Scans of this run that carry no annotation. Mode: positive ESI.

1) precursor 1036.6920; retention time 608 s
226.9534 (8), 784.4971 (9), 834.5154 (5), 835.4891 (5), 968.7040 (100), 969.5435 (5), 969.6089 (8), 969.7078 (46), 970.5413 (6), 970.7087 (22), 971.7073 (5), 990.6846 (22), 991.7692 (5), 992.6986 (5)

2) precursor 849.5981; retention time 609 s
146.9822 (9), 243.0605 (4), 369.1604 (15), 370.1656 (4), 669.4783 (11), 778.5564 (4), 784.4822 (40), 785.4607 (12), 785.4887 (12), 793.4842 (11), 818.5849 (4), 847.5226 (6), 847.5742 (14), 849.5987 (100)

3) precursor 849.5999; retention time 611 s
146.9812 (12), 184.0748 (7), 341.1673 (6), 369.1585 (21), 463.2184 (8), 669.4885 (20), 670.4708 (7), 784.4879 (61), 784.5856 (4), 785.4898 (17), 793.4756 (11), 817.5842 (6), 847.5965 (14), 849.6032 (100)

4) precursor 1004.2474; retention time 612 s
225.0559 (2), 226.9339 (2), 226.9534 (2), 299.0665 (3), 355.0699 (4), 356.0711 (4), 357.0602 (4), 361.0100 (2), 361.0337 (2), 430.0811 (2), 784.4913 (2), 803.5287 (2), 810.5018 (3), 1004.2471 (100)

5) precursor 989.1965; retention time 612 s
146.9844 (8), 270.9778 (5), 666.6325 (6), 669.4977 (9), 784.3644 (9), 784.4835 (67), 785.3433 (6), 785.4621 (22), 786.4855 (5), 793.4624 (13), 852.4574 (7), 853.5422 (6), 986.7142 (18), 989.1931 (100)

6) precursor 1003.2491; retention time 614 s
167.0560 (3), 226.9357 (4), 355.0592 (5), 357.0575 (4), 359.0289 (3), 361.0261 (3), 371.0855 (4), 372.0988 (4), 429.0850 (3), 445.0663 (2), 802.5450 (3), 810.5147 (4), 1000.7225 (4), 1003.2451 (100)

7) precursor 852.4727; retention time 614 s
146.9803 (15), 184.0739 (8), 369.1360 (9), 369.1603 (7), 528.2483 (13), 669.4732 (27), 670.4812 (13), 784.4893 (100), 785.4809 (33), 786.4915 (11), 793.4707 (12), 794.4821 (9), 849.6017 (63), 850.6163 (30)

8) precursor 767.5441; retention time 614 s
120.9676 (14), 164.0073 (26), 203.1816 (28), 226.9557 (14), 265.2498 (22), 330.2796 (16), 339.2813 (74), 340.2864 (18), 622.4809 (24), 623.5034 (30), 624.5058 (16), 625.5134 (100), 626.5189 (61), 765.5425 (36)

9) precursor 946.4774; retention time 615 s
226.9509 (21), 264.2666 (56), 265.2668 (15), 586.5892 (13), 604.5988 (55), 605.5767 (18), 605.6099 (24), 808.4879 (25), 809.4982 (11), 810.5033 (100), 811.5136 (50), 812.5069 (12), 814.5355 (12), 928.7209 (12)

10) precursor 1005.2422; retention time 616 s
158.9445 (5), 226.9512 (25), 361.0264 (7), 743.4623 (6), 784.4892 (5), 785.5222 (6), 802.5227 (8), 803.5151 (6), 803.5574 (5), 810.5029 (7), 1002.7267 (6), 1003.1136 (16), 1003.2570 (98), 1005.2415 (100)

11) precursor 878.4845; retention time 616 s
200.9524 (7), 226.9506 (6), 327.2220 (6), 528.2467 (6), 808.3824 (6), 808.4715 (13), 809.4380 (7), 809.4892 (11), 810.3704 (7), 810.4995 (100), 811.3926 (7), 811.5048 (35), 812.4633 (8), 812.5122 (10)

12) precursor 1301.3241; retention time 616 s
299.0620 (17), 301.0676 (8), 355.0669 (12), 357.0132 (7), 357.0464 (8), 358.0764 (8), 372.0795 (7), 429.0867 (8), 445.1188 (10), 556.8542 (7), 810.5100 (9), 1299.1411 (11), 1299.3312 (100), 1301.3304 (97)

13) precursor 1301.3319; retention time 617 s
167.0526 (8), 239.0915 (9), 299.0544 (11), 356.0585 (8), 357.0611 (9), 372.1045 (8), 373.0947 (13), 430.0892 (8), 431.0799 (8), 784.4931 (12), 810.4906 (7), 1299.2130 (15), 1299.3235 (75), 1301.3271 (100)

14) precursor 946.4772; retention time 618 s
226.9514 (11), 264.2681 (24), 586.5886 (11), 604.6058 (54), 605.5485 (15), 605.6100 (21), 808.4885 (29), 809.4958 (16), 810.5005 (100), 811.5071 (44), 812.5116 (11), 878.4953 (16), 878.5458 (14), 879.5032 (10)

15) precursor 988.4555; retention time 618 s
216.9118 (7), 226.9494 (7), 404.9018 (6), 670.4847 (7), 784.2965 (8), 784.3515 (10), 784.4871 (100), 785.4205 (10), 785.4812 (34), 786.5081 (11), 852.4810 (7), 852.5424 (9), 920.4819 (7), 986.6986 (23)

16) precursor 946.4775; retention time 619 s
146.9835 (11), 226.9492 (14), 264.2681 (100), 265.2438 (11), 282.2738 (12), 604.6033 (30), 605.6100 (15), 808.4374 (13), 808.4921 (15), 809.4980 (13), 810.3486 (10), 810.5004 (99), 811.4963 (54), 812.5041 (14)

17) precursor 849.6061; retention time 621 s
158.9647 (15), 167.9789 (12), 477.2610 (15), 545.3260 (13), 669.4728 (26), 681.4503 (17), 784.4855 (100), 785.4571 (27), 793.4692 (14), 831.5912 (20), 832.5865 (15), 847.5745 (17), 847.5994 (20), 849.5949 (62)

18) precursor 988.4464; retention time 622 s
226.9492 (16), 670.4814 (14), 784.3268 (12), 784.4810 (100), 785.4554 (30), 785.4989 (46), 786.4959 (11), 793.4830 (10), 852.4680 (12), 852.5326 (15), 853.5464 (12), 985.2316 (12), 986.1876 (10), 986.7193 (19)

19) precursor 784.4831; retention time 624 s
120.9617 (10), 164.0076 (37), 167.9805 (21), 184.0732 (38), 185.9908 (13), 301.2051 (9), 349.2125 (8), 463.2182 (13), 528.2362 (10), 625.5198 (10), 645.4846 (15), 647.5027 (36), 745.4719 (17), 784.4865 (100)

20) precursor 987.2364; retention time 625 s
158.9595 (18), 226.9479 (27), 669.4773 (11), 784.4839 (100), 785.4368 (15), 785.4924 (37), 786.4993 (10), 852.5410 (20), 853.5394 (12), 983.7145 (16), 984.7390 (16), 985.1312 (16), 985.2358 (72), 987.2429 (79)

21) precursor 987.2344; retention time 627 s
158.9660 (9), 226.9464 (27), 239.0980 (9), 784.3969 (21), 784.4842 (79), 785.3851 (8), 785.4758 (39), 852.5562 (11), 982.6846 (16), 983.7181 (21), 984.6938 (14), 984.7272 (17), 985.2448 (100), 987.2271 (78)

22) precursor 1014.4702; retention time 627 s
158.9666 (7), 226.9534 (35), 270.9809 (8), 776.6115 (6), 784.4998 (8), 808.4863 (16), 809.4340 (6), 809.4883 (13), 810.3778 (15), 810.5023 (100), 811.5068 (41), 812.5188 (12), 879.4995 (10), 1012.7363 (9)

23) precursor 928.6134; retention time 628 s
158.9613 (16), 226.9394 (28), 290.0388 (30), 308.0423 (29), 326.0653 (100), 327.0650 (32), 542.4902 (14), 629.5389 (15), 629.5760 (13), 666.4720 (13), 725.5557 (19), 726.5712 (24), 750.5633 (14), 925.6466 (19)

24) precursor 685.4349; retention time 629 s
158.9659 (6), 207.0420 (4), 216.9212 (6), 226.0506 (5), 226.9494 (5), 358.9776 (4), 360.9910 (4), 361.0258 (6), 365.2477 (4), 418.9699 (4), 618.5113 (4), 685.4321 (100)

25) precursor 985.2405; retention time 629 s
225.0407 (7), 226.9478 (9), 239.0969 (10), 240.0916 (8), 299.0583 (16), 300.0582 (12), 301.0623 (6), 355.0735 (10), 359.0208 (10), 784.4893 (31), 785.4955 (16), 982.7117 (57), 983.7212 (44), 985.2349 (100)

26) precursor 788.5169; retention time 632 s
120.9657 (53), 164.0076 (100), 184.0722 (46), 339.2784 (18), 625.5117 (24), 626.5145 (16), 645.4857 (18), 647.4972 (77), 648.4979 (35), 649.5001 (15), 745.4738 (32), 784.4811 (18), 785.4879 (26), 788.5155 (30)

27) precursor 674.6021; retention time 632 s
200.9539 (4), 216.9209 (1), 656.5872 (4), 672.5846 (2), 674.6018 (100)

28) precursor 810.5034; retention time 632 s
146.9796 (11), 164.0070 (9), 167.9752 (17), 184.0710 (24), 185.9907 (16), 349.2055 (9), 463.2193 (12), 528.2379 (13), 631.4597 (8), 674.6018 (56), 675.6093 (26), 755.4678 (7), 808.4827 (16), 810.5001 (100)

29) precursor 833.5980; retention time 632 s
142.9908 (2), 146.9879 (2), 174.1038 (1), 184.0274 (4), 184.0722 (48), 185.0757 (3), 185.9868 (2), 200.9478 (2), 272.1039 (2), 353.9326 (1), 373.2121 (1), 829.5542 (2), 830.5414 (1), 833.6030 (100)

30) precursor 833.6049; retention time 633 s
146.9825 (2), 184.0185 (1), 184.0732 (27), 185.0762 (3), 200.9409 (1), 226.9238 (1), 653.5557 (1), 764.5051 (1), 768.5693 (1), 829.5140 (1), 830.4681 (1), 830.5491 (1), 830.6172 (1), 833.6072 (100)

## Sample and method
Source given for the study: animalia
MS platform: maXis
Preparation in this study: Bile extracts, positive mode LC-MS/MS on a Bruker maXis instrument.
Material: gallbladder
Method: positive mode LC-MS/MS, maXis
Data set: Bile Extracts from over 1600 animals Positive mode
